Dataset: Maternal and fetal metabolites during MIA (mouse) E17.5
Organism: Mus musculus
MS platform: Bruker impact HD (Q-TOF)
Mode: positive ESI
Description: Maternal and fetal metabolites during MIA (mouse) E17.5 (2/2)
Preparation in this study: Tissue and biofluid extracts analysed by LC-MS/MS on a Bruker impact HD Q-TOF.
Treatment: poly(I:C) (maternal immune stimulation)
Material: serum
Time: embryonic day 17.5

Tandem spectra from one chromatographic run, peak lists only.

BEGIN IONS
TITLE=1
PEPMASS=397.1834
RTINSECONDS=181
141.017 6
171.023 8
192.124 7
239.144 5
267.928 6
300.909 4
314.128 6
317.136 6
318.075 5
327.115 6
351.131 4
357.099 5
358.916 10
361.935 4
373.857 6
373.958 4
379.043 8
379.306 6
380.173 7
393.138 3
395.180 8
397.184 100
END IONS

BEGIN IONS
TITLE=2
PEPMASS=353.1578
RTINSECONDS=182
79.056 10
83.086 6
115.062 10
162.919 8
167.088 5
184.958 9
196.037 8
199.131 11
213.933 8
232.961 8
241.059 8
251.151 5
269.133 8
289.100 5
296.025 11
305.089 9
307.025 6
321.260 11
326.103 10
345.025 8
351.220 6
353.160 100
END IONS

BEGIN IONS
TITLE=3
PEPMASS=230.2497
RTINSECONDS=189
83.090 15
116.997 11
173.045 15
184.908 7
187.959 12
192.871 6
212.239 8
212.894 10
220.970 13
230.253 100
END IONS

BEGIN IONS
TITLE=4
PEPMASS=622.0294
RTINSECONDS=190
104.112 5
133.063 4
195.023 4
227.924 4
254.916 4
286.276 4
287.945 10
288.935 5
288.998 5
305.177 5
343.107 4
374.941 5
383.931 4
413.996 4
495.891 5
540.012 6
545.592 5
552.969 5
554.854 4
558.018 5
559.192 5
622.033 100
END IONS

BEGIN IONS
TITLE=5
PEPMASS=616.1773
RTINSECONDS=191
135.005 2
251.986 2
311.967 2
343.848 2
367.857 2
420.495 2
427.849 2
483.130 4
497.150 7
498.153 19
499.149 10
499.310 3
542.141 2
542.304 3
546.662 2
557.162 39
558.158 5
559.167 3
583.281 2
588.853 2
614.183 6
616.179 100
END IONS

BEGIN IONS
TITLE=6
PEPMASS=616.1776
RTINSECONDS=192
137.008 1
234.144 1
296.895 1
299.701 1
440.158 1
483.133 1
497.140 9
498.149 29
499.105 2
499.158 7
500.155 2
544.145 2
555.168 3
556.223 1
557.080 1
557.166 34
558.168 15
559.170 4
572.148 2
611.546 1
614.185 5
616.179 100
END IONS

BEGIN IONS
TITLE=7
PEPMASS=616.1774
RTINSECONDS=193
470.113 1
482.123 1
483.134 2
484.133 1
496.155 2
497.148 6
498.151 20
499.154 5
500.156 1
527.140 1
530.005 1
542.155 2
543.152 1
555.175 4
556.165 2
557.166 40
558.169 11
559.172 3
572.165 1
614.109 1
614.179 8
616.176 100
END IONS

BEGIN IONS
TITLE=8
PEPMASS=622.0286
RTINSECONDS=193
210.918 7
217.020 7
229.077 6
270.921 6
330.019 6
350.104 7
373.971 8
376.824 10
389.269 7
393.952 7
415.973 6
425.445 6
475.132 7
477.993 7
501.161 11
503.994 7
508.137 7
540.002 8
558.021 9
618.185 6
619.187 12
622.031 100
END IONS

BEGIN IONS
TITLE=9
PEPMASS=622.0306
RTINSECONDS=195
167.014 9
185.947 9
192.976 8
201.033 8
212.918 8
229.008 8
289.949 7
341.145 7
351.963 7
368.219 7
475.997 8
489.134 7
501.161 8
512.478 7
523.962 7
540.034 7
548.976 8
559.160 19
560.182 13
568.540 7
618.187 8
622.026 100
END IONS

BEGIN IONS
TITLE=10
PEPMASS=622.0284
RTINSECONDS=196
204.981 7
217.086 7
230.962 9
247.932 13
284.935 7
297.135 9
335.047 8
355.917 7
413.984 7
481.949 9
499.151 10
500.155 8
509.222 7
540.005 13
545.032 8
559.083 8
559.170 11
562.465 10
618.230 7
619.183 12
620.040 7
622.029 100
END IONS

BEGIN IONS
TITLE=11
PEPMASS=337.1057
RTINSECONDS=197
80.947 8
98.979 15
125.020 7
136.925 11
149.018 13
169.948 8
190.917 8
192.992 9
204.856 8
221.106 10
221.942 15
225.043 7
228.056 12
250.001 12
263.117 9
265.965 13
277.027 8
319.292 13
324.078 10
333.151 8
335.232 21
337.105 100
END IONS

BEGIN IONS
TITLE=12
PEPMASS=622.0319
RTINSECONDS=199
113.002 7
163.026 7
186.909 6
218.975 6
232.920 7
276.948 7
309.953 6
336.831 7
337.944 6
391.970 9
413.977 7
424.833 6
429.875 6
475.985 9
487.470 7
492.984 8
501.149 10
551.075 7
555.060 6
577.351 8
620.265 7
622.029 100
END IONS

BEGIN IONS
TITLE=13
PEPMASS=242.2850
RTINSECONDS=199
132.995 11
155.089 5
167.006 8
218.995 10
230.986 9
237.109 15
242.288 100
END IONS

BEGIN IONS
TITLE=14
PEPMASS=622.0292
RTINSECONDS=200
219.148 5
238.977 5
245.938 8
279.904 5
290.927 9
338.942 7
348.859 5
351.960 9
383.940 5
401.050 5
437.189 8
468.008 6
469.936 6
472.738 6
475.993 10
477.958 5
506.263 6
539.999 16
574.638 5
588.059 5
619.385 14
622.027 100
END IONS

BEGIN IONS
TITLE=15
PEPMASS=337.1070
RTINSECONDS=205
133.047 10
159.029 7
207.133 10
241.058 8
242.068 5
246.975 9
248.891 8
295.162 7
296.874 11
298.133 9
308.986 9
310.867 7
312.187 8
314.052 9
315.180 9
317.082 21
317.260 6
319.193 8
319.295 6
335.217 7
337.108 100
END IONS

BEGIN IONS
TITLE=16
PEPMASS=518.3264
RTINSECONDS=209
86.099 9
104.107 6
117.999 3
174.885 5
184.074 100
185.079 11
211.006 3
238.914 3
245.018 4
252.972 4
264.968 4
268.961 3
280.974 3
283.883 4
344.887 4
348.786 3
357.019 3
361.220 3
477.720 3
488.051 5
498.498 7
518.321 57
END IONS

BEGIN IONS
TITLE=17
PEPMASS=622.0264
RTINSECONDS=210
104.052 9
104.110 13
191.911 11
203.022 8
206.971 11
235.058 10
285.049 9
299.674 11
309.008 11
322.015 10
392.474 10
395.992 9
494.034 9
495.980 9
497.600 13
508.891 9
528.754 13
531.155 9
540.005 16
620.148 11
620.466 10
622.033 100
END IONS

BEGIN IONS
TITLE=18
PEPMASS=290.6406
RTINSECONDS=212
93.071 32
104.104 53
112.995 58
121.019 48
151.050 39
157.106 56
158.111 37
167.026 32
171.016 42
180.954 85
184.073 100
197.035 40
222.069 47
226.011 34
227.201 34
235.000 66
244.024 42
258.046 29
261.121 44
270.804 27
271.103 63
282.137 40
END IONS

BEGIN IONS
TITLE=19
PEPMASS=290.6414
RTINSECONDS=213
131.089 58
141.132 44
162.948 73
166.065 62
167.033 53
169.101 42
203.175 80
207.052 60
224.996 58
227.091 76
228.980 100
231.039 62
240.044 62
240.105 80
242.110 67
245.155 80
246.986 58
250.079 51
257.051 44
268.994 84
282.145 58
288.973 78
END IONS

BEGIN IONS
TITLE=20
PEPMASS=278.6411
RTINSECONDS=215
104.110 41
112.994 30
125.001 42
149.135 34
163.028 45
163.126 30
167.039 44
170.916 31
176.938 36
183.001 31
184.076 100
186.086 64
196.970 42
198.965 69
218.861 44
232.019 36
245.087 44
246.171 41
252.272 44
252.936 53
254.991 38
273.013 48
END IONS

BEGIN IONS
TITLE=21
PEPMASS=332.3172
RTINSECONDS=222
83.976 10
102.057 39
120.067 8
123.089 20
149.046 17
182.050 8
197.190 12
208.882 11
282.104 11
283.084 9
284.295 17
285.250 9
285.302 9
285.907 9
287.125 14
290.870 12
294.084 9
296.303 10
330.150 10
330.296 20
330.365 13
332.321 100
END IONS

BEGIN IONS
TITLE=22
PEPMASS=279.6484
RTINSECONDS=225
86.097 18
96.086 13
118.922 19
124.999 29
133.026 17
136.931 29
139.034 13
162.948 21
167.044 26
172.952 20
175.031 13
180.957 35
181.026 21
184.074 47
193.122 14
214.969 13
216.978 22
228.980 21
240.101 100
243.970 14
257.977 15
273.016 16
END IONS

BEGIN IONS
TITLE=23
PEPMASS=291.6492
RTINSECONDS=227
86.099 21
124.115 31
125.001 67
131.005 35
132.997 28
135.994 28
170.976 20
178.991 21
184.073 100
190.961 30
192.999 23
196.047 32
198.970 38
210.099 34
213.089 34
216.983 38
240.042 21
240.101 81
261.013 30
266.849 33
278.983 22
283.150 61
END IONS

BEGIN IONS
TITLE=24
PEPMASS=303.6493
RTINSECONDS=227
87.027 12
104.107 18
106.089 26
113.062 11
125.000 26
131.016 13
132.092 15
158.933 11
162.948 14
180.950 10
184.074 27
188.968 11
198.973 11
200.938 11
210.061 10
215.062 12
238.996 10
240.102 100
241.104 23
242.029 13
256.219 13
284.309 14
END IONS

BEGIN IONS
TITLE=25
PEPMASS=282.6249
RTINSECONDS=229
83.025 17
118.919 35
136.932 60
139.930 21
150.038 24
154.944 100
169.166 18
172.954 71
176.947 25
187.026 18
190.970 32
191.175 21
192.960 18
205.952 22
210.968 38
228.946 16
228.970 19
240.955 17
259.103 18
274.163 16
277.942 21
281.059 26
END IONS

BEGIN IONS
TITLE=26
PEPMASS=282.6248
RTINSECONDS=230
97.104 35
102.972 30
106.986 29
136.891 29
136.935 78
154.945 46
155.087 34
167.036 51
172.928 43
190.969 100
202.956 35
212.988 35
240.128 33
240.997 48
244.915 38
247.043 34
249.082 32
253.078 32
257.091 37
262.026 33
263.123 37
280.898 29
END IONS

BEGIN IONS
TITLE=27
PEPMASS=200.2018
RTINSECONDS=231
96.938 9
169.092 8
176.064 6
176.975 8
177.010 8
178.975 10
183.093 6
200.204 100
END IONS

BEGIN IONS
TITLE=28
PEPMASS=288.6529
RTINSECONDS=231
86.093 16
95.088 18
104.107 24
109.103 13
125.001 24
131.001 20
174.041 13
184.074 100
199.069 13
200.037 15
208.047 12
214.938 24
215.055 12
240.077 23
240.102 87
241.110 14
252.955 21
256.004 49
259.012 13
274.013 26
278.134 17
287.137 35
END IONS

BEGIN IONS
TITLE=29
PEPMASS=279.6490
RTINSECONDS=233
81.073 22
86.104 11
93.069 11
104.109 56
112.991 18
118.921 19
125.004 21
130.999 10
136.932 38
137.137 10
154.943 33
162.947 29
178.063 9
180.960 19
181.028 9
184.075 100
186.087 9
198.970 14
216.982 23
228.982 26
240.100 28
269.096 8
END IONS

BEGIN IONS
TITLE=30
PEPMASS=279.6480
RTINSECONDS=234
104.105 19
112.992 10
118.921 20
125.000 12
131.003 29
135.121 14
136.930 26
149.020 11
154.943 18
158.040 23
162.946 31
167.047 12
180.959 27
184.073 100
192.959 11
198.968 10
201.050 9
211.822 10
216.978 12
240.092 11
254.995 10
271.141 9
END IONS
